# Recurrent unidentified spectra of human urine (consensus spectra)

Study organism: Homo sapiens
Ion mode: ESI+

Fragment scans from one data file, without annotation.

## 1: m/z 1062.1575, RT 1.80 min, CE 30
443.1123 -> 10; 262.0383 -> 24; 182.0814 -> 100

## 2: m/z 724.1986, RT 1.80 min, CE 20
463.1682 -> 16; 342.1485 -> 100; 211.1443 -> 52

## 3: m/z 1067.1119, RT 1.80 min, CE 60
284.0200 -> 13; 204.0632 -> 100; 187.0367 -> 50; 158.0578 -> 9; 136.0758 -> 7

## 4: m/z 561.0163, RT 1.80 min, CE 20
561.0162 -> 7; 481.0593 -> 100; 317.9959 -> 30; 299.9845 -> 14; 182.0814 -> 15

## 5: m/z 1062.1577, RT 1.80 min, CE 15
704.1429 -> 10; 624.1862 -> 12; 523.0692 -> 100; 443.1122 -> 8; 182.0815 -> 5

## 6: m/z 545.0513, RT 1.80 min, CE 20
284.0203 -> 100; 204.0634 -> 13

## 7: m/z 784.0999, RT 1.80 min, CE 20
443.1123 -> 22; 262.0383 -> 21; 182.0814 -> 100

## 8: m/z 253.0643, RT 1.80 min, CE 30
61.0400 -> 100

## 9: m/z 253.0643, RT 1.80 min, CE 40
61.0400 -> 100

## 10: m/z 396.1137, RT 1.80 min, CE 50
155.0335 -> 52; 143.0335 -> 93; 130.0256 -> 100; 127.0385 -> 56; 117.0178 -> 54; 112.0151 -> 37; 99.0436 -> 27; 85.0279 -> 21; 84.0201 -> 24; 57.0330 -> 17

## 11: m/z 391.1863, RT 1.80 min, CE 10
391.1862 -> 100; 391.0192 -> 1

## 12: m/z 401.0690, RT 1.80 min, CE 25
401.0690 -> 7; 226.1435 -> 100; 213.0369 -> 13; 212.0288 -> 51; 182.0182 -> 6

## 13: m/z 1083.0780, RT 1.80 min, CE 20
561.0161 -> 100; 481.0669 -> 82; 299.9941 -> 34

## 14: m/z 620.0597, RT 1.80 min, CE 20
458.0720 -> 7; 444.0276 -> 100; 414.0171 -> 4; 364.0707 -> 5; 317.9958 -> 39; 299.9851 -> 25

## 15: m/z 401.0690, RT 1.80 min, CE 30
226.1435 -> 100; 213.0369 -> 10; 212.0288 -> 45; 182.0182 -> 8

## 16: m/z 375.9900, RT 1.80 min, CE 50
287.9624 -> 36; 269.9518 -> 42; 224.0005 -> 15; 208.0056 -> 100; 205.9899 -> 9; 196.0056 -> 7; 180.9948 -> 4; 177.9951 -> 5; 168.0107 -> 15; 128.0455 -> 11

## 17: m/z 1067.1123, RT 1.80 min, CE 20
545.0510 -> 22; 465.0943 -> 100; 284.0202 -> 21

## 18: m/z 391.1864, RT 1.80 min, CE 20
391.1863 -> 100; 219.9657 -> 2; 217.9706 -> 1; 217.0025 -> 1; 201.9550 -> 1; 198.9919 -> 1; 149.0223 -> 1

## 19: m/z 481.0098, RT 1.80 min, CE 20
401.0534 -> 9; 341.0307 -> 29; 336.9665 -> 55; 318.9558 -> 58; 317.9957 -> 100; 299.9841 -> 54; 299.0211 -> 13; 297.0407 -> 15; 182.0813 -> 50; 165.0548 -> 7

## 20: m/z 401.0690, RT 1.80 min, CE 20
401.0690 -> 33; 226.1436 -> 99; 224.0915 -> 4; 213.0370 -> 28; 212.0289 -> 100; 182.0183 -> 6

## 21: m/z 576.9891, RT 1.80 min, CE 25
497.0309 -> 12; 417.0744 -> 32; 182.0813 -> 100; 165.0547 -> 14; 136.0758 -> 5

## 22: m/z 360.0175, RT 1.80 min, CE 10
360.0173 -> 100; 336.9664 -> 8; 318.9558 -> 5; 317.9956 -> 58; 299.9848 -> 20

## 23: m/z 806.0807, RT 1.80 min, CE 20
545.0390 -> 7; 465.0941 -> 61; 385.1373 -> 5; 284.0201 -> 100; 204.0633 -> 14; 182.0813 -> 5

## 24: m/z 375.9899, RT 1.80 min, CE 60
287.9622 -> 5; 269.9518 -> 8; 224.0005 -> 5; 208.0055 -> 100; 205.9899 -> 5; 196.0056 -> 5; 180.9947 -> 5; 177.9950 -> 5; 168.0106 -> 12; 128.0455 -> 6

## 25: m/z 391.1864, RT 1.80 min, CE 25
391.1863 -> 100; 219.9657 -> 2; 217.9704 -> 1; 217.0026 -> 1; 198.9918 -> 1; 186.1116 -> 1; 149.0223 -> 1

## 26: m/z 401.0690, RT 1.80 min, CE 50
226.1435 -> 100; 208.1328 -> 6; 165.0906 -> 8; 152.1066 -> 16; 124.1116 -> 14; 98.0960 -> 18; 96.0803 -> 23; 85.0279 -> 4; 70.0647 -> 7

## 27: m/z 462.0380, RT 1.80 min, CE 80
272.9738 -> 30; 213.0435 -> 48; 211.0277 -> 55; 209.0123 -> 27; 195.0329 -> 75; 193.0172 -> 100; 192.0333 -> 77; 181.0174 -> 44; 163.0067 -> 33; 56.9649 -> 44

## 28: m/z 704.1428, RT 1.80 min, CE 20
443.1122 -> 8; 262.0380 -> 23; 182.0813 -> 100

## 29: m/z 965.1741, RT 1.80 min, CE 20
523.0691 -> 21; 443.1120 -> 63; 442.1077 -> 8; 363.1553 -> 7; 262.0383 -> 16; 182.0814 -> 100

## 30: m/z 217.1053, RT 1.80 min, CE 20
217.1051 -> 100

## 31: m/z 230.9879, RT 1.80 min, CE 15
194.0799 -> 12; 171.1478 -> 25; 143.0885 -> 31; 142.0852 -> 27; 130.0488 -> 16; 118.0856 -> 23; 114.0655 -> 100; 100.0753 -> 28; 70.0652 -> 26; 61.0399 -> 100

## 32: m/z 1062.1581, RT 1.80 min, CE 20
624.1863 -> 8; 523.0691 -> 100; 443.1122 -> 66; 363.1555 -> 7; 262.0384 -> 5; 182.0814 -> 42

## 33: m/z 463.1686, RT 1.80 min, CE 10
463.1684 -> 28; 342.1485 -> 100; 211.1443 -> 40

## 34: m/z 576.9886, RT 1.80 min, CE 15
576.9881 -> 7; 497.0313 -> 100; 417.0745 -> 19; 396.0680 -> 5; 182.0813 -> 42

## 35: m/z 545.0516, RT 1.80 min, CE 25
284.0203 -> 100; 204.0634 -> 21; 182.0815 -> 7

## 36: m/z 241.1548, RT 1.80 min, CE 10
241.1548 -> 100

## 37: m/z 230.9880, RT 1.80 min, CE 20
185.0943 -> 8; 171.1476 -> 15; 171.0753 -> 14; 143.0883 -> 17; 142.0852 -> 15; 130.0489 -> 24; 114.0656 -> 74; 70.0652 -> 23; 61.0399 -> 100

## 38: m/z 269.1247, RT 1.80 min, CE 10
269.1248 -> 100; 122.0715 -> 1

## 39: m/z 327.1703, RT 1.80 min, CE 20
327.1703 -> 100; 280.9631 -> 1; 243.0266 -> 1; 199.0205 -> 1; 196.0707 -> 1; 166.0714 -> 1; 152.0696 -> 1; 151.0355 -> 4; 133.0848 -> 2; 89.0583 -> 2

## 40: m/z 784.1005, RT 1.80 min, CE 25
262.0383 -> 30; 182.0814 -> 100

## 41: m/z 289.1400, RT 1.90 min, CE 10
289.1400 -> 100; 271.1294 -> 1

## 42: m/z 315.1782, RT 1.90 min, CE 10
315.1779 -> 15; 298.0564 -> 27; 280.0458 -> 23; 273.9695 -> 4; 202.1191 -> 100; 140.0347 -> 5

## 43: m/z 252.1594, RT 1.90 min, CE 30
252.1578 -> 25; 228.9688 -> 26; 210.9583 -> 19; 130.0491 -> 37; 104.1061 -> 45; 101.0224 -> 15; 88.0384 -> 100; 84.0434 -> 27; 61.0386 -> 20; 58.0640 -> 15

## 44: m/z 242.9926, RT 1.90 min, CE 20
242.9914 -> 71; 219.9783 -> 5; 218.9802 -> 44; 217.9962 -> 28; 201.0076 -> 21; 200.9696 -> 100; 199.9856 -> 93; 182.9968 -> 12; 158.9883 -> 4

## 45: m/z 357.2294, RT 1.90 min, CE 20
201.0085 -> 4; 182.0816 -> 9; 181.0475 -> 8; 179.1183 -> 100; 178.2255 -> 6

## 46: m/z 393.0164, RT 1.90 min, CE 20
313.0596 -> 95; 312.9999 -> 14; 304.9631 -> 4; 295.0490 -> 100; 281.0323 -> 6; 269.0109 -> 6; 265.0595 -> 9; 263.0214 -> 5; 217.0971 -> 6

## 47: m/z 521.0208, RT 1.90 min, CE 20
441.0641 -> 100; 346.0270 -> 18; 333.0429 -> 16; 328.0164 -> 64; 315.0323 -> 37

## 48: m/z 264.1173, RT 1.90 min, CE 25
117.0852 -> 100

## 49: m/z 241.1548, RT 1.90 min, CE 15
241.1548 -> 100

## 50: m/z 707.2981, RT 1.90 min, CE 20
545.2476 -> 8; 478.9295 -> 4; 425.2016 -> 5; 398.1057 -> 7; 383.1930 -> 100; 380.0949 -> 5; 375.1225 -> 4; 365.1829 -> 5; 250.9599 -> 82; 239.1027 -> 10

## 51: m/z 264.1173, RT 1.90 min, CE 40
117.0852 -> 100

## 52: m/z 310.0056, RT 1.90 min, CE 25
292.0162 -> 8; 291.9785 -> 7; 281.9939 -> 7; 220.9576 -> 30; 203.9943 -> 10; 178.2273 -> 9; 160.9883 -> 11; 151.0040 -> 6; 141.0009 -> 100; 135.9678 -> 7

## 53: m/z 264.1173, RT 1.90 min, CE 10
264.1174 -> 27; 117.0852 -> 100

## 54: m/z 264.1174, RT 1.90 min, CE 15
264.1176 -> 5; 117.0852 -> 100

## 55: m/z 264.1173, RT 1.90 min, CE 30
117.0852 -> 100

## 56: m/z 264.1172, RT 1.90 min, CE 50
117.0851 -> 100

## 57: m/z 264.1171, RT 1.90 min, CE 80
117.0852 -> 100; 99.0429 -> 49; 98.0351 -> 17; 75.0634 -> 21; 58.0653 -> 5

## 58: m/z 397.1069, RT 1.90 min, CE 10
397.1067 -> 100; 221.0745 -> 2

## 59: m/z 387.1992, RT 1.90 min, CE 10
387.1990 -> 100; 272.1719 -> 1; 154.0864 -> 2; 147.0766 -> 1

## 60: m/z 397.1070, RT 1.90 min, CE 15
397.1069 -> 100; 221.0747 -> 11
